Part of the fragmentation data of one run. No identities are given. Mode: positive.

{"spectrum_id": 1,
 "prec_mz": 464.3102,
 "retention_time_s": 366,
 "mass_to_charge": [76.0752, 81.0735, 109.1008, 131.1156, 138.0233, 145.0494, 156.0409, 165.0895, 166.0837, 201.1584, 291.1634, 292.3015, 301.1558, 311.3136, 349.2194, 355.2226, 378.2499, 396.1899, 403.9758, 437.0334, 442.7217, 464.3131],
 "relInt": [6, 8, 7, 6, 6, 11, 7, 6, 7, 6, 7, 9, 8, 7, 6, 6, 6, 6, 7, 6, 6, 100]}

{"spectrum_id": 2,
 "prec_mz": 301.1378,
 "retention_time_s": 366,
 "mass_to_charge": [81.0727, 118.0874, 137.0949, 141.1187, 149.1349, 151.1068, 170.0113, 229.9424, 240.1287, 246.2262, 250.1397, 257.1471, 263.2387, 264.2361, 275.1522, 276.0630, 279.1674, 280.1731, 282.2745, 282.3141, 293.1741, 301.1403],
 "relInt": [7, 9, 7, 8, 14, 9, 8, 7, 11, 9, 8, 11, 12, 7, 18, 8, 7, 12, 13, 9, 8, 100]}

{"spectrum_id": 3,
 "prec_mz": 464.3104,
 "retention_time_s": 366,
 "mass_to_charge": [98.0365, 121.1011, 154.9998, 160.0598, 165.0917, 175.0231, 190.9210, 212.0669, 233.8854, 243.0556, 245.1471, 248.1379, 284.1030, 292.2942, 321.2959, 337.3201, 338.6906, 338.7488, 406.0704, 432.2021, 461.3215, 464.3076],
 "relInt": [4, 6, 4, 5, 7, 4, 4, 6, 4, 4, 11, 4, 4, 8, 4, 4, 6, 4, 4, 4, 5, 100]}

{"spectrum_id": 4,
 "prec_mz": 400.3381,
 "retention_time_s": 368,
 "mass_to_charge": [81.0719, 85.0299, 85.1008, 112.0903, 113.0905, 133.8678, 137.1334, 144.0985, 149.1267, 174.0530, 183.1710, 201.1814, 219.1968, 262.2326, 264.2656, 275.1483, 284.2581, 341.2710, 343.2738, 345.2150, 398.3207, 400.3380],
 "relInt": [4, 37, 3, 1, 1, 2, 1, 5, 1, 2, 6, 7, 3, 2, 2, 3, 1, 6, 2, 2, 13, 100]}

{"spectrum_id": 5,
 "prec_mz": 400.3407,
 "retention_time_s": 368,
 "mass_to_charge": [81.0725, 83.0872, 85.0306, 85.1027, 86.0325, 87.0280, 99.1127, 112.0915, 120.0855, 135.1157, 144.0977, 183.1778, 197.1126, 215.1630, 219.0768, 239.2317, 283.2655, 341.2592, 342.2208, 357.1904, 398.3248, 400.3365],
 "relInt": [2, 3, 38, 2, 9, 2, 2, 2, 2, 2, 2, 2, 2, 2, 2, 4, 2, 6, 3, 2, 6, 100]}

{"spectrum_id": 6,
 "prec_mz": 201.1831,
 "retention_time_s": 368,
 "mass_to_charge": [85.0981, 89.0605, 95.0834, 103.0734, 111.1172, 114.9430, 115.9965, 125.0947, 131.9624, 137.9712, 163.1426, 166.9596, 176.9760, 177.9575, 190.1190, 191.1540, 201.1842],
 "relInt": [8, 16, 7, 11, 9, 5, 6, 7, 9, 5, 5, 6, 7, 8, 7, 6, 100]}

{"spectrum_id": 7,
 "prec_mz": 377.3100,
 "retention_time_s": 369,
 "mass_to_charge": [95.0612, 104.1086, 110.0658, 112.0863, 113.0701, 145.0797, 158.9602, 167.1161, 228.2107, 246.8370, 277.9833, 278.2845, 293.3104, 341.2013, 353.2063, 354.1980, 355.1624, 358.1470, 359.2091, 365.1331, 366.1082, 377.3097],
 "relInt": [34, 3, 3, 44, 4, 4, 3, 5, 4, 4, 5, 4, 3, 5, 7, 3, 5, 6, 5, 3, 6, 100]}

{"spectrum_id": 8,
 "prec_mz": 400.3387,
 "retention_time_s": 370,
 "mass_to_charge": [83.0859, 85.0298, 86.0303, 95.0610, 103.0798, 145.1004, 187.1011, 199.1275, 219.0120, 239.2361, 242.2763, 255.2074, 280.2103, 284.2639, 336.8973, 341.1973, 341.2599, 342.2664, 353.3373, 383.2541, 398.3209, 400.3382],
 "relInt": [2, 41, 2, 2, 2, 2, 1, 2, 1, 2, 2, 1, 2, 2, 2, 2, 9, 3, 2, 2, 10, 100]}

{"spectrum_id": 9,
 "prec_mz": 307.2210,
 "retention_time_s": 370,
 "mass_to_charge": [81.0657, 131.0012, 139.0240, 149.0093, 163.1492, 173.0420, 192.9378, 199.0563, 246.9665, 258.1434, 269.9805, 275.1389, 278.1158, 287.1605, 305.1703, 305.2979],
 "relInt": [64, 73, 59, 52, 55, 100, 48, 61, 70, 36, 36, 55, 57, 43, 57, 55]}

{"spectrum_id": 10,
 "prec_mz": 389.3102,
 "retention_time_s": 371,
 "mass_to_charge": [103.0412, 105.0489, 118.9162, 124.0341, 135.1108, 136.9312, 138.9334, 161.1331, 167.0252, 184.0634, 197.9756, 221.1264, 224.9324, 225.9824, 286.2624, 319.0594, 329.2956, 369.1806, 369.3032, 373.0466, 387.3486, 389.3083],
 "relInt": [10, 10, 7, 7, 9, 10, 11, 15, 10, 9, 7, 11, 10, 9, 7, 13, 7, 8, 9, 8, 16, 100]}

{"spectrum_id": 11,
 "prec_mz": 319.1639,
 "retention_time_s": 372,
 "mass_to_charge": [115.0725, 127.0876, 136.9303, 147.9805, 152.0797, 161.9629, 165.0181, 184.0721, 237.1723, 275.0140, 277.2034, 279.9766, 281.0862, 287.2239, 293.1387, 298.1674, 298.8450, 300.0258, 319.1649],
 "relInt": [9, 12, 8, 10, 8, 7, 10, 9, 10, 12, 10, 14, 9, 12, 10, 8, 8, 15, 100]}

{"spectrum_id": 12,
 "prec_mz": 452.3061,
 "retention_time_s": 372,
 "mass_to_charge": [81.0739, 99.0740, 125.1315, 174.9672, 185.0524, 198.0516, 212.0697, 278.2861, 279.2824, 282.2748, 291.2913, 296.2939, 300.9943, 313.2688, 331.1599, 376.2621, 393.2302, 409.2681, 432.2819, 450.2577, 450.2934, 450.3518],
 "relInt": [8, 8, 9, 7, 7, 10, 10, 17, 17, 8, 9, 18, 8, 21, 8, 7, 8, 11, 15, 12, 100, 16]}

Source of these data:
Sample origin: Homo sapiens
Instrument: impact
Method: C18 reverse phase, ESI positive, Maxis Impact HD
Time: day 0
Clinical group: healthy
Extract: ethanol-water (9:1)
Material: feces
Project: Malawi Legume Study
Accession: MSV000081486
